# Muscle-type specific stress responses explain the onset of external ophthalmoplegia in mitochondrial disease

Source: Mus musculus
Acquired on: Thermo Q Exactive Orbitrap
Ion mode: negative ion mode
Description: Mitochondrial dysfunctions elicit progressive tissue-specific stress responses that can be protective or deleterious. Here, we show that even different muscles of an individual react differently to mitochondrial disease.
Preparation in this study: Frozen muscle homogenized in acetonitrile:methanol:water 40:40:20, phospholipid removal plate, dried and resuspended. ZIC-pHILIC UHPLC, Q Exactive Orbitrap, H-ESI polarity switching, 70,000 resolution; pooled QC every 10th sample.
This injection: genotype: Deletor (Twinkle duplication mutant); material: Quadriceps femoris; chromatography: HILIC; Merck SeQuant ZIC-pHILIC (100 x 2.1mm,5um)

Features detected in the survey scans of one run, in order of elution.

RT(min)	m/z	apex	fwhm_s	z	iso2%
13.27	143.108	3.3e5	17	-	-
13.27	191.015	2.9e5	16	-	-
13.29	96.970	6.8e6	20	-	-
13.29	256.237	2.8e5	8	-	-
13.39	116.072	5.8e5	25	-	-
13.39	91.022	4.4e5	23	-	-
13.41	61.012	7.5e5	10	-	-
13.41	209.030	2.8e5	13	-	-
13.45	60.997	2.4e6	5	-	-
13.46	101.061	3.1e5	33	-	-
13.48	115.040	2.6e5	19	-	-
13.52	136.950	4.4e5	18	-	-
13.52	103.041	2.5e5	8	-	-
13.54	96.970	5.6e6	6	-	-
13.56	62.013	3.2e5	27	-	-
13.60	60.981	4.7e6	6	-	-
13.60	129.020	2.2e5	14	-	-
13.62	59.997	4.0e5	153	-	-
13.64	292.923	2.4e5	11	-	-
13.72	91.668	1.9e5	11	-	-
13.76	60.980	7.8e6	5	-	-
13.80	61.006	7.8e6	5	-	-
13.80	61.005	6.3e6	5	-	-
13.80	114.056	3.4e5	7	-	-
13.84	60.981	1.6e6	11	-	-
13.94	131.083	5.7e5	17	-	-
14.02	101.061	2.8e5	31	-	-
14.04	80.965	4.7e5	177	-	-
14.04	89.027	4.3e5	8	-	-
14.04	94.993	3.1e5	11	-	-
14.08	59.025	5.1e5	21	-	-
14.11	283.264	4.6e5	30	-	-
14.11	62.013	3.9e5	14	-	-
14.13	103.041	4.5e5	24	-	-
14.13	347.040	2.3e5	10	-	-
14.15	60.998	1.6e6	7	-	-
14.15	115.040	2.9e5	13	-	-
14.23	102.057	1.6e5	6	-	-
14.29	101.025	3.6e5	6	-	-
14.31	61.044	1.1e6	10	-	-
14.33	60.981	4.4e6	7	-	-
14.39	116.072	4.2e5	104	-	-
14.45	115.040	2.6e5	11	-	-
14.53	133.014	2.2e5	8	-	-
14.55	59.025	4.6e5	51	-	-
14.67	85.030	3.6e5	17	-	-
14.69	136.950	5.8e5	32	-	-
14.71	101.061	4.1e5	39	-	-
14.71	62.013	4.0e5	58	-	-
14.83	60.980	8.1e6	6	-	-
14.85	96.970	3.2e6	122	-	-
15.01	61.005	7.5e6	5	-	-
15.01	133.014	3.2e5	25	-	-
15.05	145.098	4.3e6	8	1	-
15.05	60.011	6.6e5	13	-	-
15.15	101.025	3.3e5	51	-	-
15.19	84.009	1.5e6	209	-	-
15.23	114.056	2.8e5	10	-	-
15.25	74.025	2.9e5	21	-	-
15.27	85.030	3.5e5	44	-	-
15.35	61.006	8.1e6	12	-	-
15.39	61.006	8.0e6	5	-	-
15.39	60.998	1.2e6	6	-	-
15.41	143.108	3.4e5	10	-	-
15.45	60.997	1.5e6	16	-	-
15.47	103.015	3.9e5	111	-	-
15.49	115.077	2.7e5	7	-	-
15.53	89.002	3.7e5	100	-	-
15.66	59.025	5.9e5	24	-	-
15.68	173.104	5.3e6	18	1	-
15.68	131.083	6.0e5	13	-	-
15.70	60.988	1.8e6	17	-	-
15.72	60.998	1.9e6	13	-	-
15.74	59.014	2.7e6	23	-	-
15.74	89.003	3.0e5	8	-	-
15.76	60.981	2.5e6	5	-	-
15.86	62.013	3.5e5	25	-	-
15.86	60.021	3.4e5	157	-	-
15.86	101.025	2.8e5	10	-	-
15.88	136.950	5.9e5	6	-	-
15.90	59.997	3.8e5	63	-	-
15.94	59.014	2.8e6	19	-	-
15.98	60.981	7.6e6	10	-	-
15.98	101.061	4.3e5	20	-	-
16.00	89.047	3.5e5	104	-	-
16.08	143.108	4.1e5	25	-	-
16.10	101.025	2.5e5	16	-	-
16.14	61.044	1.0e6	7	-	-
16.16	87.009	7.1e5	13	-	-
16.16	62.013	3.3e5	17	-	-
16.18	60.981	6.3e6	8	-	-
16.18	85.030	2.6e5	11	-	-
16.18	103.041	2.4e5	10	-	-
16.18	75.995	2.1e5	10	-	-
16.32	61.006	4.9e6	6	-	-
16.32	59.025	6.6e5	8	-	-
16.38	89.047	2.9e5	11	-	-
16.38	85.030	2.4e5	7	-	-
16.40	62.013	4.2e5	25	-	-
16.44	120.972	2.2e5	13	-	-
16.48	61.006	7.9e6	5	-	-
16.48	59.014	2.9e6	19	-	-
16.50	61.006	7.0e6	5	-	-
16.50	89.002	3.2e5	38	-	-
16.52	74.025	3.7e5	8	-	-
16.60	103.041	2.1e5	8	-	-
16.62	59.997	3.2e5	35	-	-
16.66	89.028	4.8e5	17	-	-
16.68	90.972	2.0e5	11	-	-
16.70	59.985	3.5e5	18	-	-
16.74	89.047	3.2e5	38	-	-
16.74	115.077	2.4e5	10	-	-
16.76	60.988	1.7e6	17	-	-
16.76	101.061	3.1e5	22	-	-
16.84	120.973	1.7e5	6	-	-
16.88	59.997	3.6e5	59	-	-
16.88	101.025	2.5e5	6	-	-
16.94	85.030	2.0e5	12	-	-
16.98	91.668	1.9e5	7	-	-
17.00	103.041	3.2e5	14	-	-
17.06	59.014	3.0e6	42	-	-
17.06	89.028	2.6e5	8	-	-
17.08	116.072	5.2e5	40	-	-
17.12	157.124	5.5e5	36	-	-
17.14	101.061	3.1e5	42	-	-
17.18	61.031	5.4e5	62	-	-
17.20	60.998	1.5e6	10	-	-
17.20	61.008	8.7e5	7	-	-
17.20	114.056	2.6e5	6	-	-
17.22	61.005	4.5e6	5	-	-
17.22	89.002	3.1e5	91	-	-
17.26	61.044	8.8e5	32	-	-
17.26	136.950	3.6e5	59	-	-
17.30	91.668	1.9e5	7	-	-
17.32	85.030	2.4e5	8	-	-
17.38	143.108	4.1e5	18	-	-
17.38	74.025	4.1e5	13	-	-
17.40	103.041	3.1e5	12	-	-
17.42	60.980	6.4e6	6	-	-
17.42	59.014	2.8e6	14	-	-
17.44	103.015	4.1e5	89	-	-
17.48	90.972	2.1e5	11	-	-
17.54	60.981	4.5e6	7	-	-
17.60	89.047	3.7e5	187	-	-
17.60	62.013	3.4e5	16	-	-
17.60	115.040	2.6e5	23	-	-
17.64	90.972	2.2e5	8	-	-
17.76	78.959	3.0e5	12	-	-
17.90	103.041	3.2e5	8	-	-
17.96	80.965	5.0e5	25	-	-
17.96	74.025	3.1e5	33	-	-
17.98	62.013	3.9e5	6	-	-
17.98	101.061	3.6e5	31	-	-
18.00	60.010	5.5e5	8	-	-
18.00	136.950	4.5e5	12	-	-
18.04	61.006	8.0e6	13	-	-
18.16	60.980	4.4e6	7	-	-
18.16	60.988	1.7e6	14	-	-
18.20	60.999	1.3e6	10	-	-
18.20	61.000	1.3e6	5	-	-
18.22	60.021	3.3e5	41	-	-
18.26	143.108	3.1e5	17	-	-
18.28	60.990	3.5e6	16	-	-
18.32	78.959	2.6e5	7	-	-
18.34	103.041	2.5e5	28	-	-
18.38	101.025	2.3e5	7	-	-
18.46	59.014	2.8e6	28	-	-
18.46	62.013	4.0e5	24	-	-
18.48	120.973	3.2e5	56	-	-
18.52	61.006	8.0e6	10	-	-
18.56	59.014	2.6e6	8	-	-
18.60	136.949	3.1e5	12	-	-
18.60	85.030	2.8e5	22	-	-
18.60	101.025	2.7e5	6	-	-
18.62	59.985	4.2e5	48	-	-
18.68	87.009	6.0e5	11	-	-
18.70	143.108	3.3e5	20	-	-
18.72	59.014	3.0e6	11	-	-
18.72	61.006	2.7e6	8	-	-
18.72	152.984	3.9e5	8	-	-
18.76	60.988	1.9e6	8	-	-
18.76	60.998	1.9e6	7	-	-
18.79	101.025	2.3e5	10	-	-
18.83	115.040	3.2e5	22	-	-
18.85	76.992	2.1e5	11	-	-
18.91	74.025	3.0e5	8	-	-
18.95	60.981	6.9e6	5	-	-
18.95	60.999	1.1e6	14	-	-
18.97	62.013	3.0e5	28	-	-
18.97	114.056	2.7e5	8	-	-
18.97	90.972	2.3e5	26	-	-
19.03	59.997	3.1e5	58	-	-
19.05	60.980	7.1e6	5	-	-
19.11	103.041	3.4e5	29	-	-
19.11	143.108	2.7e5	19	-	-
19.13	91.029	5.1e5	30	-	-
19.19	61.019	3.6e5	10	-	-
19.21	101.061	4.3e5	13	-	-
19.23	75.009	4.9e5	182	-	-
19.25	85.030	2.4e5	17	-	-
19.27	60.021	3.8e5	67	-	-
19.33	59.014	3.1e6	41	-	-
19.35	191.020	3.0e5	42	-	-
19.39	60.989	1.9e6	5	-	-
19.39	132.984	2.5e5	11	-	-
19.45	59.985	3.9e5	37	-	-
19.47	74.025	2.8e5	11	-	-
19.49	90.972	3.0e5	8	-	-
19.55	103.015	3.3e5	23	-	-
19.59	61.006	4.4e6	5	-	-
19.63	101.025	3.2e5	57	-	-
19.63	101.061	2.8e5	14	-	-
19.75	143.108	2.7e5	11	-	-
19.79	135.066	2.0e5	17	-	-
19.83	94.993	1.3e6	120	-	-
19.83	237.125	2.7e5	16	-	-
19.85	101.061	3.3e5	22	-	-
19.85	100.986	2.2e5	17	-	-
19.87	120.973	4.1e5	12	-	-
19.89	59.985	3.9e5	13	-	-
19.93	103.041	2.5e5	23	-	-
19.99	62.013	3.7e5	17	-	-
19.99	85.030	3.1e5	32	-	-
20.05	89.047	2.8e5	49	-	-
20.09	90.972	2.4e5	23	-	-
20.11	59.014	2.8e6	10	-	-
20.11	75.995	2.1e5	12	-	-
20.13	191.020	2.9e5	17	-	-
20.19	143.108	2.3e5	18	-	-
20.31	74.994	1.5e6	304	-	-
20.31	59.025	5.2e5	62	-	-
20.41	59.014	3.2e6	15	-	-
20.41	60.955	4.6e5	26	-	-
20.43	101.025	4.4e5	20	-	-
20.43	60.968	3.4e5	57	-	-
20.47	237.125	3.4e5	37	-	-
20.49	61.006	8.1e6	6	-	-
20.61	103.015	4.5e5	18	-	-
20.67	283.264	2.7e5	7	-	-
20.67	156.012	2.1e5	10	-	-
20.71	115.040	2.7e5	8	-	-
20.71	91.668	1.9e5	7	-	-
20.73	121.041	6.9e5	23	-	-
20.75	165.041	4.8e5	35	-	-
20.77	59.014	3.1e6	18	-	-
20.77	59.997	3.4e5	31	-	-
20.79	116.072	4.8e5	87	-	-
20.87	85.030	3.2e5	17	-	-
20.93	59.014	3.3e6	6	-	-
20.93	91.668	2.4e5	14	-	-
20.97	239.059	5.1e5	24	-	-
20.97	143.108	4.4e5	38	-	-
20.99	94.993	4.1e5	6	-	-
20.99	144.975	3.6e5	6	-	-
21.09	59.014	3.2e6	11	-	-
21.09	85.030	4.0e5	12	-	-
21.13	143.108	3.8e5	6	-	-
21.27	59.014	3.4e6	10	-	-
21.37	98.950	1.0e6	18	-	-
21.39	60.981	2.0e6	7	-	-
21.45	59.014	3.4e6	18	-	-
21.45	143.108	3.4e5	14	-	-
21.49	188.939	2.7e5	10	-	-
21.59	56.996	9.7e5	58	-	-
21.59	239.060	3.9e5	11	-	-
21.59	85.030	3.2e5	25	-	-
21.61	103.015	3.2e5	54	-	-
21.69	91.029	2.6e5	5	-	-
21.75	75.009	3.8e5	23	-	-
21.79	96.970	4.6e5	24	-	-
21.81	59.025	3.6e5	45	-	-
21.87	135.945	8.9e5	65	-	-
21.91	59.014	3.4e6	16	-	-
21.91	137.941	4.8e5	77	-	-
21.91	85.030	4.3e5	13	-	-
21.94	60.022	5.4e5	13	-	-
21.94	239.060	2.9e5	12	-	-
21.95	60.980	5.3e6	5	-	-
21.99	61.005	3.2e6	8	-	-
22.01	101.061	4.8e5	51	-	-
22.07	122.968	2.5e5	14	-	-
22.09	60.982	4.3e5	7	-	-
22.12	60.990	2.4e6	10	-	-
22.12	61.012	8.5e5	8	-	-
22.12	61.056	5.0e5	28	-	-
22.16	60.997	2.2e6	7	-	-
22.20	116.072	4.7e5	19	-	-
22.22	135.971	4.2e5	5	-	-
22.24	237.124	5.2e5	92	-	-
22.28	59.014	4.2e6	24	-	-
22.32	256.236	3.3e5	27	-	-
22.38	59.014	3.2e6	13	-	-
22.40	75.009	3.7e5	13	-	-
22.44	60.988	2.1e6	11	-	-
22.44	60.022	4.7e5	33	-	-
22.46	60.981	5.5e6	6	-	-
22.48	60.989	2.1e6	12	-	-
22.60	91.668	2.5e5	5	-	-
22.62	96.970	3.1e5	16	-	-
22.66	143.108	3.9e5	35	-	-
22.66	184.968	3.5e5	18	-	-
22.68	59.014	3.8e6	21	-	-
22.68	130.087	4.6e5	64	-	-
22.78	59.025	3.5e5	45	-	-
22.80	56.996	1.0e6	37	-	-
22.82	213.078	2.5e5	11	-	-
22.84	135.971	3.2e5	16	-	-
22.88	75.009	4.0e5	34	-	-
22.90	129.056	6.4e5	54	-	-
22.92	60.989	2.8e6	11	-	-
22.94	60.990	4.5e6	8	-	-
22.96	60.955	5.8e5	41	-	-
23.04	60.998	1.8e6	11	-	-
23.04	116.072	4.1e5	34	-	-
23.06	184.968	4.1e5	17	-	-
23.18	56.996	1.1e6	23	-	-
23.18	228.932	2.6e5	11	-	-
23.20	103.015	2.5e5	11	-	-
23.32	59.025	4.2e5	6	-	-
23.36	56.996	1.2e6	12	-	-
23.38	59.014	3.7e6	34	-	-
23.42	87.045	3.5e5	12	-	-
23.42	135.945	3.3e5	18	-	-
23.42	103.015	2.6e5	20	-	-
23.44	124.002	3.3e5	14	-	-
23.48	135.971	3.3e5	10	-	-
23.50	61.045	4.1e5	6	-	-
23.56	256.236	3.0e5	13	-	-
23.58	60.981	4.7e6	6	-	-
23.64	60.983	4.8e5	8	-	-
23.66	59.014	3.5e6	16	-	-
23.66	75.009	3.0e5	6	-	-
23.72	60.990	2.4e6	11	-	-
23.80	60.996	2.1e6	7	-	-
23.92	61.007	3.6e6	8	-	-
23.96	60.981	3.4e6	6	-	-
23.96	60.988	1.9e6	11	-	-
